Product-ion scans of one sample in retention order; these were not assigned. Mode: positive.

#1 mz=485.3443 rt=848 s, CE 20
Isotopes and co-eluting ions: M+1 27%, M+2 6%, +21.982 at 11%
43.0600	838
45.0366	999
55.0169	676
71.0858	823
112.9892	617
150.0718	720
180.0397	749
209.1302	558
211.1303	397
215.0354	500
227.1778	602
271.1556	911
313.8542	602
359.2039	661
369.2018	397
391.1541	441
413.2718	426
438.1445	455

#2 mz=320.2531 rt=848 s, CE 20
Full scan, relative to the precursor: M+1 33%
59.0481	135
320.2508	999

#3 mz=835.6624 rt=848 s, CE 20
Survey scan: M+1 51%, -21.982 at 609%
42.0316	237
69.0693	323
86.0954	379
136.0469	263
146.9795	443
208.0021	190
216.1827	164
270.1642	190
356.8829	159
428.2750	207
577.5400	159
651.5266	353
652.5963	999
654.6095	362
776.5854	237
795.5389	181
833.6419	314
835.6716	599

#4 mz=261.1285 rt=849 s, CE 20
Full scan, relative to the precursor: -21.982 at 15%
77.3581	158
101.0573	158
105.0734	648
197.5777	158
216.3862	158
261.1311	999

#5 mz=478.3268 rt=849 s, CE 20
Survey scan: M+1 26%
161.1317	853
184.0709	853
220.9577	999
274.9312	187
283.2633	624
358.9102	187
385.1777	520
447.1382	395
478.3218	895

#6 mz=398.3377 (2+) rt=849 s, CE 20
43.0538	344
43.0586	264
44.0570	264
45.0332	941
53.0380	312
55.0535	550
57.0698	999
61.0393	402
67.0540	317
85.1001	455
109.1018	354
117.1091	264
124.9990	925
184.0734	999
213.9420	285
264.2688	867
328.1895	270
364.1971	354

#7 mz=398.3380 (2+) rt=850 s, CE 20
45.0332	678
55.0541	243
57.0692	621
69.0693	173
71.0845	149
119.0852	135
140.9819	146
184.0727	999
214.5566	200
227.1286	130
246.9472	146
264.2668	537
272.1577	119
296.2927	281
318.1076	248
321.2752	122
339.1802	124
371.2458	243

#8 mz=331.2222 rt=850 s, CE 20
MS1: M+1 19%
91.0031	64
126.0217	262
135.1718	64
174.0316	298
184.8601	255
251.9418	64
255.2123	354
259.0814	227
268.0587	397
331.2226	999

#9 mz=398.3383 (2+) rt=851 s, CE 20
45.0333	144
57.0695	619
60.0792	121
95.0852	121
97.1012	121
121.0622	135
124.9989	394
135.0804	138
159.4106	138
184.0719	999
198.8324	124
219.2137	121
250.2560	127
257.9952	160
264.2678	715
273.1127	132
287.1542	129
369.7398	177

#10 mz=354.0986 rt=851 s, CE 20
41.0390	477
43.0168	168
43.0546	168
51.0215	201
71.0851	157
88.1033	171
121.0642	212
123.0431	198
126.0028	190
162.0656	205
164.0458	157
184.0726	999
185.0755	209
189.0533	298
265.2699	444
274.1443	842
275.1653	268
354.0994	253

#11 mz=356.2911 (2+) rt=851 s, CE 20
43.0539	339
45.0329	820
57.0720	339
58.0647	844
60.0805	404
82.0642	380
115.0545	333
131.0719	250
150.0900	250
162.0613	190
184.0718	999
192.0587	190
203.0988	422
262.2493	274
275.1421	196
275.1543	291
327.3437	190
358.2054	232

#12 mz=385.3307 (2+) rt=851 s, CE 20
41.0389	999
43.0538	449
57.0691	741
71.0860	662
97.0625	449
125.0020	471
184.0769	539
211.2104	370
236.2368	808
262.2563	786
264.2584	741
265.2717	595
306.1027	382
324.3278	561
348.2439	629
387.2190	528
435.0142	326
566.5338	270

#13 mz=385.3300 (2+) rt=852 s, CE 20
41.0379	429
45.9205	55
57.0698	276
109.1873	55
122.9478	264
123.1152	313
175.0730	104
177.9216	251
184.0729	999
185.0764	362
236.2361	270
250.1217	221
264.2683	680
265.2701	190
340.3528	257
387.2317	288
402.2208	239
613.3376	215

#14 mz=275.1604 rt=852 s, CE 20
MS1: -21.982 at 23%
41.0370	500
53.0016	982
55.9334	964
65.0383	793
257.2654	999
258.9527	517
275.1591	207

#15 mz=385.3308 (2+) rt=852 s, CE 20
45.0355	100
121.1005	159
154.0177	124
166.0600	156
181.9893	141
184.0727	999
196.0024	50
250.2501	94
255.1331	133
264.2680	330
282.1548	127
300.1815	144
305.8805	112
324.0449	118
385.3353	82
387.2491	35
445.3165	59
479.2557	133

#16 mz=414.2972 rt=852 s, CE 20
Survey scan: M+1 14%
43.0166	359
55.0536	999
119.0867	179
130.0754	179
159.1183	388
180.9519	257
185.0813	213
201.1618	204
239.1481	213
278.2874	267
279.2167	155
304.1868	179
321.2596	165
373.3085	155
386.0788	194
398.1699	160
398.8136	228
414.2929	325

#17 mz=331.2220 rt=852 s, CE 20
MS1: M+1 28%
43.9587	147
57.0698	786
117.0670	688
229.1440	720
331.2227	999

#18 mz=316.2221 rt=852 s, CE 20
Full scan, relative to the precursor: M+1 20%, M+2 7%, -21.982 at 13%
43.0597	542
45.0344	428
75.0259	323
109.1001	380
116.9510	238
157.8589	86
174.1414	86
201.1615	314
236.8182	86
260.3026	86
277.0201	86
289.7832	86
316.2252	999

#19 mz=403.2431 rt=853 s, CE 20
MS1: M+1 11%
43.0537	777
148.0781	666
149.1495	333
155.9002	999
157.1017	611
184.0712	462
186.0743	647
212.0794	666
221.1534	481
278.2877	703
292.9944	629
305.2310	980
334.1789	684
357.2534	481
403.2458	537

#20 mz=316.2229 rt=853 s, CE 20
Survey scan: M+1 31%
55.0166	624
177.0508	731
307.0054	161
316.2247	999

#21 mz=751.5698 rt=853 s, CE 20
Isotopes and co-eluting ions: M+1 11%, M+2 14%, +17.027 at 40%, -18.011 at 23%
86.0964	999
264.2704	766
294.3142	733
330.0573	616
502.4945	749
542.4850	699
543.4946	766
568.5056	633
569.4945	766
579.5323	749
599.8983	500
613.5524	549
648.4700	583
667.1240	833
680.4580	466
692.7021	433
726.5510	549
751.5639	932

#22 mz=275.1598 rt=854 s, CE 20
42.0326	529
56.0485	999
60.0465	735
71.9605	588
108.7705	132
116.0572	602
123.0589	632
136.0248	309
137.3330	132
173.0953	206
184.4249	132
190.0601	705

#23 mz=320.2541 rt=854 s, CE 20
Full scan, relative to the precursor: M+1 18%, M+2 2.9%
41.0382	637
43.0549	480
170.8653	411
196.1354	333
205.1425	88
217.1611	333
285.1387	264
320.2522	999

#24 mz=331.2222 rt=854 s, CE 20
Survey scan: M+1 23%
120.9571	172
124.9985	419
276.9154	97
331.2237	999

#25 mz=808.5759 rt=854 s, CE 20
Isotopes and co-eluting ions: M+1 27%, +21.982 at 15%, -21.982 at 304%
55.0545	38
60.0793	38
124.9980	183
146.9823	71
184.0724	999
185.0678	53
185.0791	51
461.2809	44
466.2373	53
497.1155	37
548.4306	36
603.5377	75
624.5653	37
626.5831	118
706.4020	54
750.5072	44
806.5617	178
808.5814	196

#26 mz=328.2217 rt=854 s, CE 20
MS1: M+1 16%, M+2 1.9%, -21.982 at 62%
51.9401	154
57.0679	307
123.1188	546
328.2229	999

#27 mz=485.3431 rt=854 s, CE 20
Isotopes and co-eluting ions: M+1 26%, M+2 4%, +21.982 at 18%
45.0338	999
133.0861	402
164.9007	402
174.9079	358
184.9866	543
185.1303	261
221.1383	456
235.1671	304
236.2337	478
254.1172	423
291.2349	739
369.1384	304
371.1946	402
387.2813	402
406.3023	706
426.4060	315
439.1520	456
485.3438	250

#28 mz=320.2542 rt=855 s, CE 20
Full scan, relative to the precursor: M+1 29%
62.9826	375
106.0827	384
184.8886	268
244.1544	80
246.9128	80
292.2069	80
302.2408	401
320.2506	999

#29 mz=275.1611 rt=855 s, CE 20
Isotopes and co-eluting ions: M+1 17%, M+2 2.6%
43.0533	999
55.9429	106
70.9572	435
72.9370	458
115.0517	905
194.0412	106
256.2590	282
275.1583	541

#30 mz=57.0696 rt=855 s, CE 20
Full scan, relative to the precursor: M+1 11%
53.4267	999

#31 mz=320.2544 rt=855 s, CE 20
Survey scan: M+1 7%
125.0199	33
217.1180	175
320.2558	999

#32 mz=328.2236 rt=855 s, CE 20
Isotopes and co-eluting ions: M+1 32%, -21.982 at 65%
41.0373	448
45.0325	952
56.9397	336
96.9043	84
134.0012	84
134.0522	84
137.0608	271
162.0047	364
182.1655	224
205.0092	336
245.0984	84
250.9973	383
257.8763	430
306.1280	383
309.1131	430
328.2226	999

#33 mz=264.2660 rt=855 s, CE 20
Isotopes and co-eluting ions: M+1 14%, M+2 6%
57.0686	999
67.0385	493
67.0540	493
83.0196	780

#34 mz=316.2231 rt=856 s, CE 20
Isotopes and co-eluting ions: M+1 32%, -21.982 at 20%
57.0687	311
59.0338	259
68.0473	718
71.0851	318
97.0996	266
105.0682	318
140.1149	355
163.1093	385
203.8818	244
248.8748	155
292.1021	237
313.0939	67
316.2214	999

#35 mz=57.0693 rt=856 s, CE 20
42.3461	999

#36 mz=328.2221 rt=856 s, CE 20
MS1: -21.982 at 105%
45.0341	234
45.0450	80
133.0855	146
166.0629	243
285.0481	239
289.1041	119
328.2195	999

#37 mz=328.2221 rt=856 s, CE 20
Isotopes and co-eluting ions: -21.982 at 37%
45.0324	379
46.0354	459
57.0676	290
59.0484	137
67.0505	330
73.0289	274
114.0927	72
129.9678	314
176.9589	72
179.8475	72
209.9245	72
231.0012	258
328.2251	999

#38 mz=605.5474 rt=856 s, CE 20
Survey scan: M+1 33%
43.0610	999
107.0839	546
110.9318	120
184.0734	386
259.7247	120
314.2742	120
428.1968	120
470.7893	240
477.5643	120
605.5508	386

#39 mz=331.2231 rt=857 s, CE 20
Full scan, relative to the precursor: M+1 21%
57.0690	622
68.9348	521
71.0755	145
91.0600	999
105.0671	622
147.0802	434
239.2412	507
240.2659	608
277.1143	130
331.2218	666

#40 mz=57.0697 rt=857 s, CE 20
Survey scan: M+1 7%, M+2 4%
55.9334	999

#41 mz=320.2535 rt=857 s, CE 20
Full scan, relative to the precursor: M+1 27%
184.8884	197
216.1804	137
223.7397	41
320.2566	999

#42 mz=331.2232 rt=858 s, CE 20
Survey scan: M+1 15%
40.9625	820
95.0306	597
126.0198	939
133.0820	552
135.0788	581
177.1220	134
258.8954	388
303.0115	403
331.2225	999

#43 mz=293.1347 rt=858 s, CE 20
53.0393	428
54.0417	551
55.0542	857
101.5635	184
113.0058	938
113.3401	184
139.9589	673
150.7758	184
207.2290	286
240.6308	184
249.1509	408
249.2204	469
293.1367	999

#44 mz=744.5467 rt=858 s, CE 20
126.0572	60
138.0558	89
184.0718	999
185.0743	63
264.2686	110
274.0906	106
352.1086	86
359.1390	67
396.2812	65
509.1547	69
529.2925	80
545.4984	101
575.5044	52
613.6097	56
632.6208	56
725.0383	95
727.5572	50
742.5295	121

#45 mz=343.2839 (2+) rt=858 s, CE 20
41.0387	182
43.0539	92
44.0586	150
55.0553	117
57.0693	279
59.0493	108
82.0645	115
86.0956	157
98.9838	173
121.0990	104
124.9992	214
184.0733	999
185.0784	182
236.2366	134
256.2623	117
264.2664	944
265.2704	276
388.2537	94

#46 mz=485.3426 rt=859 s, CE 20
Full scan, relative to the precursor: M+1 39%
41.9675	38
45.0325	999
86.9895	230
119.0818	310
189.0745	179
217.1891	111
247.2087	136
330.0653	145
411.1799	123
468.5396	38

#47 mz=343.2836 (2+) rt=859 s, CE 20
43.0550	82
44.0496	145
45.0326	78
55.0550	91
57.0699	187
60.0803	245
67.0551	147
71.0705	98
81.0659	100
122.0975	80
124.9997	320
184.0712	794
192.1391	87
223.0443	87
236.2399	91
264.2666	999
430.3020	105
447.3345	100

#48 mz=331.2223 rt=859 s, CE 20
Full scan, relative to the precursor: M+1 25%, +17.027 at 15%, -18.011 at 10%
46.9947	957
57.0701	999
78.9825	361
129.8457	191
145.1023	893
195.8976	340
237.2683	191
314.2217	638
331.2262	701

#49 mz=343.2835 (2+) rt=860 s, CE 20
41.0382	114
43.0546	129
45.0326	365
53.0391	197
55.0540	106
57.0698	228
58.0637	155
60.0816	269
79.0513	132
98.9842	98
111.1153	116
137.1305	181
184.0725	908
185.0764	148
199.1715	129
264.2671	999
265.2710	168
391.2729	124

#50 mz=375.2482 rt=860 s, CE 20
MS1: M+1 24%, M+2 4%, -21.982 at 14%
140.8965	120
249.1127	126
296.1246	999
375.2487	714

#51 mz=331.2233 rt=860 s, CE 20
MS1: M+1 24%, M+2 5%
55.9348	545
57.0700	999
96.0518	618
109.0973	981
115.1326	164
117.9665	799
140.0837	164
205.1584	618
236.8768	890
255.9043	818
275.8885	164
301.9919	164
314.0845	490

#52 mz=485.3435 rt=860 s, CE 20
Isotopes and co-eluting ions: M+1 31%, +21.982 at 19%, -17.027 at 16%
43.0545	999
45.0323	716
85.1001	770
89.0602	932
104.0627	513
131.0048	500
133.0822	540
155.0160	432
165.0897	999
176.9941	513
183.1503	607
184.0745	675
245.0733	500
313.2741	661
338.0580	310
378.7518	513
453.2272	513
478.3203	500

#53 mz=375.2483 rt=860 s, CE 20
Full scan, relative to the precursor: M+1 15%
44.0487	82
79.0930	17
101.9186	17
131.9697	78
168.1081	21
249.1119	44
296.0457	44
296.1225	703
297.1320	103
304.0494	25
329.0669	17
375.2467	999

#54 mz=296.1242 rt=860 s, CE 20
85.0653	872
115.6205	191
133.0986	999
138.7472	446
140.4840	191
145.1056	425
228.8573	404

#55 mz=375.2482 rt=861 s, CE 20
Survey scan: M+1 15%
227.1164	49
227.9928	26
259.7551	21
265.0561	81
296.1265	599
297.1253	81
297.1349	77
375.2484	999

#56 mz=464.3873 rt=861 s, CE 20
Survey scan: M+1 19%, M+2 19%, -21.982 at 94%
51.9401	98
114.1498	44
115.9877	132
155.8825	44
156.9817	250
199.1094	191
221.1471	44
233.0860	93
239.9934	83
272.9928	176
368.8281	166
385.2917	147
435.3031	240
436.8025	147
449.2397	88
449.3516	103
464.3854	999

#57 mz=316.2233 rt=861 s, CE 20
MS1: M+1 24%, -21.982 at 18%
52.0775	59
55.0541	329
80.9262	59
147.0795	283
197.9976	197
227.1781	263
316.2219	999

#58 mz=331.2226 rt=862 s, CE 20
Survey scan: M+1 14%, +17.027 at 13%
137.0971	653
226.0659	615
270.1313	615
290.0265	365
302.9965	346
331.2231	999

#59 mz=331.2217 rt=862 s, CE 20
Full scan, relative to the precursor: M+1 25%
57.0690	421
133.1041	250
163.1476	196
170.1145	191
210.9891	240
218.7787	44
331.2254	999

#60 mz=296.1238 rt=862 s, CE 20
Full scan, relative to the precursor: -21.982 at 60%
43.0566	999
64.9702	127
77.0103	394
118.9209	450
182.9911	422

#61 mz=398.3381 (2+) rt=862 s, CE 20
43.0527	120
45.0332	290
57.0686	316
61.0385	115
65.0372	117
71.0728	110
73.0285	120
84.0884	117
119.0839	120
124.9989	168
127.1461	129
153.0210	129
184.0716	999
262.2512	125
264.2659	637
271.1514	149
293.1531	146
318.1064	338

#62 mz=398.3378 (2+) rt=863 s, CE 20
41.0392	190
43.0543	438
45.0332	446
55.0542	768
57.0323	260
57.0688	528
58.0730	355
68.0477	202
71.0850	297
124.9986	487
133.0843	190
184.0730	999
244.0961	219
262.2535	190
264.2672	834
306.6642	235
318.1038	945
369.7465	219

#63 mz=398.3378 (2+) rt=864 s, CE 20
43.0540	88
45.0339	249
57.0722	76
60.0805	85
61.0386	109
67.0411	96
71.0723	145
71.0858	187
107.0874	78
107.8955	104
109.1031	73
124.9989	96
184.0728	999
264.2652	335
294.1072	102
318.1072	382
374.8004	72
512.4750	85

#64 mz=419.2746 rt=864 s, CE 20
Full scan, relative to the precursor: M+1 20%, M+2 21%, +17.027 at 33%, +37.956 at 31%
41.0403	937
83.0855	770
108.0534	999
124.9990	541
155.0108	604
179.1759	562
266.2586	333
281.1709	832
310.1718	500
396.7321	187
417.2006	187

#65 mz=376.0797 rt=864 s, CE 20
43.0189	110
88.0483	57
116.4687	18
155.1517	67
155.1759	20
165.0360	18
170.8655	55
184.0732	65
248.2780	20
256.8351	18
296.1241	999
296.1529	100
297.0367	57
319.9666	41
323.8517	43
359.2196	69

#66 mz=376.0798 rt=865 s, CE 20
61.0985	23
90.3714	23
109.1002	130
138.0542	119
184.0734	61
211.0369	99
235.4126	23
296.1259	999
297.1252	297
315.8790	43
316.4178	23
343.6639	53
355.2301	102

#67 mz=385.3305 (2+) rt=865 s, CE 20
43.0559	619
53.0391	630
82.0639	500
125.0020	701
147.1157	440
184.0717	999
188.9729	523
224.6722	488
225.8116	309
242.6265	535
250.2535	345
253.1934	297
264.2659	476
265.2731	892
266.2725	547
269.2231	285
300.8974	690
306.0696	642

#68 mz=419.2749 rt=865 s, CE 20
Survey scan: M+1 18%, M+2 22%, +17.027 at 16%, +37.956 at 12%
55.0554	122
57.9518	52
76.9936	22
81.0704	135
98.9828	105
112.9888	100
128.0569	97
165.0182	85
288.7567	22
290.1413	50
321.2196	107
324.9004	60
355.0975	110
358.1303	95
363.1800	57
419.2742	999

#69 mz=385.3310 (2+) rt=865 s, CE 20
57.0700	215
60.0794	188
62.9827	140
66.0071	145
71.0845	180
124.9988	175
131.0842	145
144.9339	131
184.0741	999
242.0078	219
261.2347	127
262.2512	131
264.1412	188
264.2683	430
265.2661	188
322.2825	171
341.3594	206
365.2655	219

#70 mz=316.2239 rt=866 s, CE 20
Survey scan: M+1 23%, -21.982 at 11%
55.0528	999
136.0466	466
164.9007	333
184.0689	344
215.1791	266
271.1729	355
316.2280	444

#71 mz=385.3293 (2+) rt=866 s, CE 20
43.0526	387
44.0494	341
57.0700	403
61.0408	194
124.9977	519
126.3484	70
132.4501	70
184.0217	70
184.0743	999
186.0767	256
239.2328	232
264.2687	976
327.2676	256
331.1261	147
331.6036	70
450.3522	178
477.9490	70
570.6890	70

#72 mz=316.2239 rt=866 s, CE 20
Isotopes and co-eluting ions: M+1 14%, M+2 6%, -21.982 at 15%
59.9920	785
105.9597	128
149.1306	528
184.0732	685
316.2229	999

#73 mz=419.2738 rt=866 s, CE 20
60.0820	273
67.0539	346
69.0712	400
110.1038	380
155.0102	480
166.0602	140
185.0724	206
233.0792	253
247.2409	200
262.2466	246
267.2689	173
334.1650	373
360.1766	260
363.2143	220
370.2324	346
419.2740	999

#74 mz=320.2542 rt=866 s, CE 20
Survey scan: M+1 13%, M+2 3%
45.0335	105
46.0635	134
75.0260	161
199.0473	24
252.7977	81
316.6862	24
320.2529	999

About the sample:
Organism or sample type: Homo sapiens
MS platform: Bruker TIMS tof MS
Extract: FASP residue (concentrate)
Material: urine
Sample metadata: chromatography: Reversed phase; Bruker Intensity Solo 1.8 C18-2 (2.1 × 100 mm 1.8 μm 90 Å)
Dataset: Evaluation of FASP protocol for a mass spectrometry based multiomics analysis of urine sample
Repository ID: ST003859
